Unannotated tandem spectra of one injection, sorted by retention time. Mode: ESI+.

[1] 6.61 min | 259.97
mass <- c(107.50, 116.47, 124.98, 157.93, 198.91, 198.93, 200.93, 218.94, 234.94, 235.96, 236.95, 238.94, 254.96, 260.14)
RelativeIntensity <- c(24, 25, 28, 27, 25, 42, 100, 25, 38, 24, 52, 29, 23, 23)

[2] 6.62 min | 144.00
mass <- c(88.95, 97.96, 104.01, 116.01, 116.93, 124.98, 125.96, 133.98, 135.94)
RelativeIntensity <- c(37, 100, 26, 36, 31, 49, 6, 34, 28)

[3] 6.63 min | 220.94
mass <- c(114.92, 116.93, 118.94, 120.96, 122.96, 134.94, 138.96, 140.96, 149.09, 152.95, 158.97, 162.94, 176.98, 209.94)
RelativeIntensity <- c(30, 57, 31, 29, 27, 62, 46, 66, 25, 29, 27, 25, 100, 33)

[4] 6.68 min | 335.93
mass <- c(161.06, 213.93, 224.90, 243.94, 245.07, 251.91, 258.88, 263.89, 271.92, 276.89, 292.91, 294.91, 328.93, 330.92)
RelativeIntensity <- c(51, 55, 62, 57, 59, 50, 59, 50, 50, 80, 81, 50, 53, 100)

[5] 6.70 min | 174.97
mass <- c(90.98, 104.95, 116.94, 120.95, 138.95, 140.95, 140.97, 142.99, 146.09, 152.96, 153.00, 156.97, 157.96, 174.98)
RelativeIntensity <- c(26, 38, 38, 30, 72, 30, 38, 58, 25, 47, 36, 100, 32, 72)

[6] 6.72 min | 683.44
mass <- c(104.07, 241.09, 301.23, 369.20, 442.82, 511.31, 512.75, 516.30, 553.95, 581.80, 582.31, 591.28, 668.38, 683.44)
RelativeIntensity <- c(71, 30, 26, 28, 23, 23, 27, 24, 28, 27, 25, 25, 25, 100)

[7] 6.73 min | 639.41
mass <- c(211.10, 243.95, 271.04, 340.93, 347.14, 407.81, 452.38, 507.80, 518.45, 538.83, 550.75, 555.68, 590.74, 639.42)
RelativeIntensity <- c(36, 32, 18, 17, 19, 27, 35, 32, 21, 19, 24, 22, 28, 100)

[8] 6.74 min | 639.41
mass <- c(166.09, 226.95, 259.64, 277.10, 342.94, 363.24, 454.83, 472.80, 532.83, 534.75, 542.79, 576.76, 639.29, 639.42)
RelativeIntensity <- c(23, 21, 29, 16, 19, 15, 20, 16, 17, 21, 15, 16, 20, 100)

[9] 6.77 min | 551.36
mass <- c(97.99, 208.00, 246.13, 282.92, 283.18, 287.15, 368.48, 420.93, 421.33, 422.86, 440.84, 452.83, 528.71, 551.36)
RelativeIntensity <- c(13, 16, 14, 17, 16, 14, 14, 25, 13, 16, 18, 18, 15, 100)

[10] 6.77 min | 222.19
mass <- c(98.02, 116.93, 119.96, 122.95, 134.95, 137.94, 150.96, 152.95, 158.97, 164.92, 170.96, 176.98, 204.91, 209.97)
RelativeIntensity <- c(32, 33, 39, 33, 66, 33, 30, 100, 60, 40, 32, 89, 30, 47)

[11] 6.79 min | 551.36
mass <- c(216.99, 232.09, 256.46, 312.47, 330.99, 336.89, 339.40, 348.49, 395.49, 416.89, 430.84, 458.81, 464.75, 551.36)
RelativeIntensity <- c(18, 20, 25, 21, 25, 18, 25, 19, 30, 21, 19, 18, 19, 100)

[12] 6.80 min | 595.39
mass <- c(147.01, 196.96, 292.90, 440.83, 455.02, 458.83, 463.77, 463.81, 468.16, 499.79, 521.26, 531.12, 549.11, 595.39)
RelativeIntensity <- c(29, 43, 30, 52, 29, 33, 39, 30, 38, 32, 31, 30, 34, 100)

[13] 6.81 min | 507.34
mass <- c(155.07, 306.86, 308.92, 331.89, 334.89, 346.85, 370.87, 378.85, 379.99, 381.84, 382.32, 393.88, 404.83, 507.33)
RelativeIntensity <- c(27, 19, 21, 25, 19, 21, 23, 27, 25, 24, 24, 20, 22, 100)

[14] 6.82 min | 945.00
mass <- c(133.08, 523.28, 570.12, 606.02, 664.23, 714.71, 764.13, 780.19, 814.64, 818.69, 829.65, 844.66, 864.63, 904.50)
RelativeIntensity <- c(40, 48, 42, 49, 53, 40, 44, 100, 49, 46, 67, 59, 43, 41)

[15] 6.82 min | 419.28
mass <- c(170.97, 183.04, 188.06, 262.88, 277.02, 290.90, 300.40, 304.89, 357.88, 360.52, 366.86, 371.02, 375.85, 419.28)
RelativeIntensity <- c(43, 37, 38, 43, 35, 43, 44, 35, 36, 46, 40, 40, 52, 100)

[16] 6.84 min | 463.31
mass <- c(112.99, 136.01, 181.16, 199.10, 304.32, 312.87, 313.03, 333.98, 354.83, 365.31, 366.88, 375.20, 397.36, 463.31)
RelativeIntensity <- c(27, 31, 25, 24, 25, 23, 24, 27, 25, 24, 27, 23, 24, 100)

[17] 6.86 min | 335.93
mass <- c(213.94, 230.90, 238.88, 244.89, 248.36, 253.88, 272.88, 274.90, 276.89, 277.89, 294.90, 304.38, 312.91, 317.41)
RelativeIntensity <- c(32, 30, 34, 35, 33, 41, 33, 37, 30, 31, 100, 39, 55, 39)

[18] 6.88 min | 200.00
mass <- c(52.74, 122.95, 139.95, 140.96, 142.06, 150.96, 156.96, 158.97, 159.98, 168.96, 172.97, 174.98, 176.98, 194.99)
RelativeIntensity <- c(23, 78, 38, 100, 20, 25, 53, 90, 22, 26, 19, 49, 74, 21)

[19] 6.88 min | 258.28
mass <- c(107.47, 134.94, 155.47, 158.92, 172.95, 182.94, 193.94, 198.92, 200.93, 216.93, 218.94, 232.94, 234.95, 236.95)
RelativeIntensity <- c(36, 69, 39, 37, 39, 47, 44, 36, 75, 64, 38, 42, 100, 98)

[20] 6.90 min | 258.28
mass <- c(142.98, 170.96, 182.92, 187.91, 198.92, 200.93, 201.44, 216.93, 222.93, 228.93, 236.95, 237.94, 238.87, 245.12)
RelativeIntensity <- c(41, 39, 33, 49, 100, 53, 46, 53, 33, 41, 80, 50, 36, 34)

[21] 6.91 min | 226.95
mass <- c(97.99, 101.95, 117.94, 119.96, 123.08, 135.92, 144.00, 167.01, 170.96, 180.94, 181.11, 182.94, 183.94, 191.94)
RelativeIntensity <- c(95, 100, 53, 60, 55, 65, 59, 68, 65, 51, 58, 51, 65, 99)

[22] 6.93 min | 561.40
mass <- c(162.95, 312.89, 359.88, 382.81, 404.50, 416.18, 420.82, 451.50, 453.86, 472.19, 501.78, 514.30, 561.41, 561.47)
RelativeIntensity <- c(17, 18, 15, 16, 18, 16, 18, 15, 16, 19, 17, 15, 100, 20)

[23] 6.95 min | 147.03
mass <- c(94.06, 115.97, 116.47, 120.09, 120.94, 121.97, 122.02, 124.02, 124.93, 132.07, 134.10, 135.11, 138.95, 142.98)
RelativeIntensity <- c(35, 40, 31, 34, 30, 31, 31, 84, 32, 34, 32, 100, 40, 43)

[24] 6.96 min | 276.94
mass <- c(95.08, 134.94, 149.10, 170.96, 178.93, 180.95, 184.91, 194.94, 198.96, 212.92, 218.91, 223.94, 230.97, 248.94)
RelativeIntensity <- c(40, 100, 42, 44, 41, 63, 47, 71, 51, 42, 41, 42, 44, 50)

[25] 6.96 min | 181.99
mass <- c(91.05, 101.95, 109.00, 116.93, 120.95, 122.95, 134.94, 138.96, 140.96, 144.90, 150.97, 152.96, 158.97, 170.97)
RelativeIntensity <- c(37, 37, 37, 33, 36, 100, 30, 34, 60, 36, 39, 69, 40, 45)

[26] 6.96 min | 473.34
mass <- c(123.04, 145.01, 197.08, 224.92, 242.92, 284.88, 323.86, 327.02, 366.88, 387.85, 412.19, 412.34, 432.86, 473.35)
RelativeIntensity <- c(11, 11, 10, 10, 9, 8, 8, 8, 13, 10, 8, 11, 9, 100)

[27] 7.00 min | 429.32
mass <- c(137.06, 206.93, 255.37, 297.84, 311.30, 333.81, 345.02, 348.87, 350.89, 359.87, 367.20, 376.77, 407.87, 429.32)
RelativeIntensity <- c(19, 15, 20, 16, 44, 16, 18, 15, 14, 19, 17, 17, 14, 100)

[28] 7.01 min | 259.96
mass <- c(156.50, 164.93, 180.92, 191.94, 198.93, 200.93, 200.95, 201.93, 218.94, 236.95, 237.95, 238.94, 252.96, 253.96)
RelativeIntensity <- c(22, 24, 22, 23, 42, 26, 24, 23, 51, 100, 46, 28, 35, 24)

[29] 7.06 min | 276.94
mass <- c(117.07, 152.95, 170.92, 180.91, 181.96, 184.92, 195.92, 198.96, 212.95, 213.92, 221.92, 223.89, 230.93, 236.96)
RelativeIntensity <- c(46, 49, 48, 48, 45, 57, 51, 64, 51, 66, 100, 47, 53, 58)

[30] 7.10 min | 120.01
mass <- c(106.07, 106.15, 116.93)
RelativeIntensity <- c(100, 21, 44)

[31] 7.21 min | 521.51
mass <- c(232.13, 258.93, 333.00, 386.02, 412.83, 442.48, 446.87, 451.50, 454.86, 489.49, 498.50, 499.82, 507.51, 519.87)
RelativeIntensity <- c(50, 51, 65, 47, 57, 100, 50, 50, 51, 50, 47, 46, 67, 56)

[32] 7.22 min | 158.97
mass <- c(100.08, 101.95, 104.05, 116.93, 118.05, 131.06, 133.98, 134.94, 135.94, 143.89, 146.09, 147.01, 152.95, 158.97)
RelativeIntensity <- c(47, 72, 43, 37, 24, 38, 100, 40, 41, 22, 46, 29, 23, 37)

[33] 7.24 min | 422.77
mass <- c(220.93, 258.89, 296.87, 299.91, 311.19, 317.19, 328.40, 335.19, 344.87, 360.85, 363.11, 367.20, 368.21, 397.54)
RelativeIntensity <- c(100, 47, 55, 55, 49, 54, 54, 58, 52, 46, 51, 45, 54, 49)

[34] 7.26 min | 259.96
mass <- c(100.92, 115.97, 152.95, 164.92, 187.30, 198.92, 200.93, 206.93, 216.93, 218.94, 234.94, 235.94, 236.95, 254.96)
RelativeIntensity <- c(37, 40, 40, 50, 37, 78, 100, 40, 78, 62, 61, 37, 46, 35)

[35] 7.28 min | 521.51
mass <- c(247.11, 404.89, 416.85, 421.22, 422.86, 428.83, 442.50, 472.90, 482.48, 492.84, 502.74, 519.35, 519.41, 521.39)
RelativeIntensity <- c(86, 76, 69, 85, 78, 82, 90, 69, 69, 100, 75, 78, 75, 68)

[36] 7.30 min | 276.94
mass <- c(136.94, 140.96, 170.96, 180.95, 210.95, 218.93, 221.12, 229.94, 230.93, 231.93, 233.07, 241.95, 243.93, 248.94)
RelativeIntensity <- c(60, 89, 100, 57, 52, 54, 64, 52, 57, 56, 52, 55, 53, 50)

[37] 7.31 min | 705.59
mass <- c(104.11, 107.97, 135.00, 184.07, 247.28, 284.29, 339.27, 419.26, 494.83, 536.80, 548.81, 550.25, 644.75, 647.78)
RelativeIntensity <- c(15, 14, 15, 100, 17, 12, 18, 19, 16, 15, 14, 18, 17, 13)

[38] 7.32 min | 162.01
mass <- c(104.01, 120.08, 128.94, 133.08, 134.10, 134.94, 135.11, 136.97, 142.99, 145.08, 146.09, 148.11, 149.04, 149.12)
RelativeIntensity <- c(34, 38, 37, 45, 45, 36, 100, 45, 43, 48, 70, 33, 38, 34)

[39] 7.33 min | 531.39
mass <- c(134.99, 151.00, 330.97, 368.86, 377.57, 381.31, 382.82, 389.90, 418.82, 442.89, 451.17, 461.37, 509.12, 531.39)
RelativeIntensity <- c(44, 44, 66, 40, 40, 40, 40, 63, 41, 48, 42, 42, 40, 100)

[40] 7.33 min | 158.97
mass <- c(88.95, 97.96, 104.05, 106.96, 116.93, 120.94, 120.96, 134.94, 137.94, 138.95, 138.97, 145.08, 146.09)
RelativeIntensity <- c(57, 54, 41, 57, 81, 41, 42, 100, 52, 51, 42, 55, 98)

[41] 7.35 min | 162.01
mass <- c(101.95, 104.01, 116.00, 124.98, 132.07, 133.09, 133.98, 134.10, 135.10, 138.35, 145.08, 146.08, 148.11, 158.97)
RelativeIntensity <- c(41, 28, 30, 44, 39, 30, 46, 52, 100, 16, 52, 43, 37, 39)

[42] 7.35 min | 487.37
mass <- c(203.07, 209.08, 288.11, 312.91, 342.23, 345.23, 354.88, 362.84, 374.82, 391.39, 395.81, 404.94, 418.85, 487.37)
RelativeIntensity <- c(12, 17, 11, 12, 14, 12, 15, 17, 12, 14, 13, 11, 12, 100)

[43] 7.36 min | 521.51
mass <- c(166.09, 360.89, 368.97, 377.47, 395.50, 404.49, 413.79, 416.07, 438.79, 451.51, 456.84, 474.79, 479.28, 500.81)
RelativeIntensity <- c(88, 78, 100, 92, 84, 80, 81, 86, 86, 94, 91, 94, 88, 84)

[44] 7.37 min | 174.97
mass <- c(88.01, 106.05, 119.06, 122.95, 128.55, 132.00, 133.98, 134.94, 138.96, 140.96, 156.97, 157.96, 170.96, 174.97)
RelativeIntensity <- c(26, 31, 26, 24, 12, 28, 30, 36, 33, 33, 25, 27, 18, 100)

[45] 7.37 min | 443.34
mass <- c(139.53, 150.10, 162.01, 296.90, 323.23, 330.44, 337.20, 344.85, 364.05, 378.20, 383.20, 416.85, 443.21, 443.34)
RelativeIntensity <- c(26, 26, 25, 21, 19, 19, 19, 36, 25, 25, 27, 19, 18, 100)

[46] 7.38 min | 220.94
mass <- c(116.93, 122.95, 134.94, 152.95, 154.96, 155.46, 156.98, 158.97, 172.99, 176.99, 179.97, 182.94, 192.90, 200.00)
RelativeIntensity <- c(36, 32, 61, 100, 46, 47, 34, 36, 31, 38, 41, 38, 32, 47)

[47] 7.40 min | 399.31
mass <- c(165.06, 214.91, 264.85, 292.87, 301.37, 306.93, 315.83, 328.89, 333.40, 338.88, 354.86, 358.89, 378.88, 399.31)
RelativeIntensity <- c(22, 29, 23, 25, 22, 28, 28, 23, 33, 23, 23, 24, 23, 100)

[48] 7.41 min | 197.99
mass <- c(120.95, 122.95, 134.94, 139.95, 140.96, 151.04, 152.95, 156.96, 157.08, 158.97, 168.97, 174.98, 176.98, 183.10)
RelativeIntensity <- c(36, 77, 33, 33, 33, 35, 33, 64, 33, 53, 38, 100, 81, 33)

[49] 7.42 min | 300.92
mass <- c(91.05, 170.92, 176.90, 200.94, 212.92, 215.85, 218.92, 231.93, 234.94, 243.43, 248.94, 252.95, 262.90, 272.90)
RelativeIntensity <- c(54, 54, 57, 54, 100, 59, 36, 48, 48, 50, 35, 28, 30, 40)

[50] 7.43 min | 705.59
mass <- c(125.00, 155.18, 184.08, 185.08, 247.25, 251.10, 339.29, 340.30, 548.74, 551.92, 555.79, 609.76, 614.89, 615.82)
RelativeIntensity <- c(19, 19, 100, 36, 23, 19, 41, 16, 18, 26, 20, 19, 20, 19)

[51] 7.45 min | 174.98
mass <- c(116.94, 120.94, 122.02, 132.07, 135.10, 138.96, 139.95, 140.96, 145.08, 146.45, 152.95, 156.96, 174.97, 175.02)
RelativeIntensity <- c(21, 55, 16, 39, 38, 100, 40, 79, 25, 25, 36, 39, 51, 46)

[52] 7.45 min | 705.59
mass <- c(122.93, 184.08, 339.28, 369.93, 377.26, 447.00, 528.79, 564.86, 573.75, 594.75, 599.75, 626.70, 637.73, 703.55)
RelativeIntensity <- c(15, 100, 26, 16, 15, 14, 13, 13, 19, 17, 14, 21, 20, 18)

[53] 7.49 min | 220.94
mass <- c(95.02, 116.93, 122.06, 134.95, 135.49, 140.96, 141.97, 150.95, 152.95, 162.92, 171.97, 176.98, 219.09, 219.20)
RelativeIntensity <- c(44, 36, 40, 30, 38, 66, 34, 34, 100, 34, 40, 77, 32, 38)

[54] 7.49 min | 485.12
mass <- c(125.02, 135.00, 166.10, 170.97, 220.94, 350.90, 360.91, 362.84, 365.15, 409.13, 415.86, 428.87, 442.93, 485.11)
RelativeIntensity <- c(47, 43, 66, 49, 94, 48, 46, 53, 43, 41, 45, 41, 42, 100)

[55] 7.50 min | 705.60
mass <- c(107.09, 184.07, 185.08, 269.14, 309.15, 339.28, 499.90, 545.18, 562.53, 573.05, 612.77, 641.80, 644.01, 663.23)
RelativeIntensity <- c(25, 100, 36, 23, 19, 20, 20, 22, 21, 26, 19, 23, 22, 20)

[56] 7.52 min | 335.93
mass <- c(97.55, 163.08, 170.96, 179.01, 224.91, 228.90, 248.37, 258.88, 276.88, 292.92, 294.91, 310.94, 312.91, 330.93)
RelativeIntensity <- c(39, 47, 41, 57, 47, 52, 62, 100, 58, 42, 49, 61, 42, 52)

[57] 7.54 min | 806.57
mass <- c(131.11, 136.06, 184.08, 223.64, 450.67, 534.87, 603.76, 628.74, 630.75, 654.83, 668.72, 726.71, 806.56, 806.59)
RelativeIntensity <- c(25, 20, 100, 32, 24, 30, 23, 23, 22, 23, 21, 22, 36, 25)

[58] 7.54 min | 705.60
mass <- c(102.07, 109.10, 184.08, 268.11, 339.30, 366.99, 447.27, 498.85, 562.82, 582.77, 594.73, 644.04, 649.75, 703.54)
RelativeIntensity <- c(13, 12, 100, 11, 16, 13, 12, 14, 10, 11, 11, 11, 11, 12)

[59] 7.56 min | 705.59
mass <- c(90.97, 184.07, 185.08, 220.03, 266.28, 339.30, 340.29, 365.27, 374.32, 485.04, 574.75, 591.24, 599.73, 620.81)
RelativeIntensity <- c(17, 100, 14, 14, 19, 15, 21, 15, 14, 15, 14, 16, 16, 15)

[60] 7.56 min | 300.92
mass <- c(171.03, 184.90, 191.92, 198.94, 212.92, 218.91, 219.90, 232.93, 244.87, 254.96, 260.42, 263.25, 269.91, 283.95)
RelativeIntensity <- c(51, 57, 48, 100, 48, 57, 49, 89, 54, 49, 61, 46, 55, 53)

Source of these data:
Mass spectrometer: maXis
Run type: blank
Study: CF sinusitis samples
